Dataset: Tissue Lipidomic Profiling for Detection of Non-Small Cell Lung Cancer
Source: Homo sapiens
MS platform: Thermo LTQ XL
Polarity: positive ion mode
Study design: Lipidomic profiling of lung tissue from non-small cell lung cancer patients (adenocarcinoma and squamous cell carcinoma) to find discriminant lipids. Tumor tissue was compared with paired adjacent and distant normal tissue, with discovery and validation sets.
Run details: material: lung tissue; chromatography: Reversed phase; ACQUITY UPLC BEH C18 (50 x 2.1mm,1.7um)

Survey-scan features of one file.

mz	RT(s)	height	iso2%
698.5551	290	5.1e6	-
794.5084	290	4.8e6	-
772.5500	290	4.0e6	-
201.6393	290	3.8e6	-
784.5473	290	3.3e6	-
827.6618	290	2.7e6	-
189.1356	290	2.3e6	-
365.3050	290	2.1e6	-
1170.6654	290	1.9e6	-
502.2927	290	1.9e6	-
201.8901	290	1.8e6	-
189.3865	290	9.9e5	-
720.5392	292	6.1e6	-
313.2736	292	4.5e6	-
737.5115	292	3.7e6	-
818.5677	292	3.4e6	-
651.5668	292	3.3e6	-
598.4113	292	3.3e6	-
175.1189	292	3.0e6	-
104.0710	292	2.6e6	-
769.4996	292	2.4e6	-
811.4841	292	2.4e6	-
736.5835	292	2.3e6	-
144.1019	292	2.0e6	-
422.3026	292	1.9e6	-
162.1124	292	1.1e6	-
144.0807	292	9.1e5	-
352.3207	292	7.0e5	-
599.4088	294	9.4e6	-
549.4874	294	7.4e6	-
554.5139	294	7.0e6	-
162.0760	294	4.9e6	-
649.5195	294	4.1e6	-
381.0791	294	4.0e6	-
536.5036	294	3.9e6	-
148.0604	294	3.8e6	-
762.5051	294	3.4e6	-
360.1499	294	2.9e6	-
496.4724	294	2.7e6	-
716.5225	294	2.5e6	-
798.5644	294	2.4e6	-
132.0655	294	1.9e6	-
195.1355	294	1.6e6	-
727.5110	294	1.5e6	-
226.1200	294	1.0e6	-
703.5737	296	1.2e7	-
823.5464	296	9.7e6	-
766.5372	296	9.7e6	-
383.3307	296	8.9e6	-
752.5573	296	7.0e6	-
720.4954	296	6.1e6	-
838.5593	296	5.9e6	-
821.5292	296	5.7e6	-
124.9999	296	4.9e6	-
411.3622	296	4.2e6	-
688.4899	296	4.1e6	-
172.3871	296	3.6e6	-
118.0864	296	3.3e6	-
750.5417	296	3.2e6	-
907.5279	296	3.0e6	-
284.1336	296	2.5e6	-
185.0572	296	2.3e6	-
236.1491	296	2.2e6	-
799.5467	296	2.1e6	-
159.0416	296	2.0e6	-
828.6105	296	2.0e6	-
617.5139	296	1.8e6	-
227.1024	296	1.5e6	-
364.2923	296	1.3e6	-
386.3509	296	9.0e5	-
814.5734	298	1.0e7	-
738.5423	298	6.4e6	-
816.5743	298	5.8e6	-
728.5784	298	5.4e6	-
363.2889	298	3.0e6	-
381.3149	298	2.5e6	-
755.9846	298	8.4e5	-
782.6661	302	5.4e6	-
747.5996	302	4.6e6	-
100.2849	302	3.5e6	-
783.4968	302	3.0e6	-
100.3959	302	1.8e6	-
755.6007	302	1.5e6	-
643.5296	302	1.1e6	-
522.4877	302	1.0e6	-
195.6395	304	5.0e6	-
734.4957	304	4.4e6	-
810.6009	304	4.2e6	-
523.4729	304	3.3e6	-
664.5257	304	3.1e6	-
781.9706	304	2.9e6	-
820.5220	304	2.5e6	-
195.8904	304	1.7e6	-
754.5968	304	1.7e6	-
840.6150	304	1.7e6	-
783.4763	304	1.6e6	-
504.4776	304	1.1e6	-
882.5997	307	4.7e6	-
743.5742	307	8.0e5	-
816.5899	309	1.1e7	-
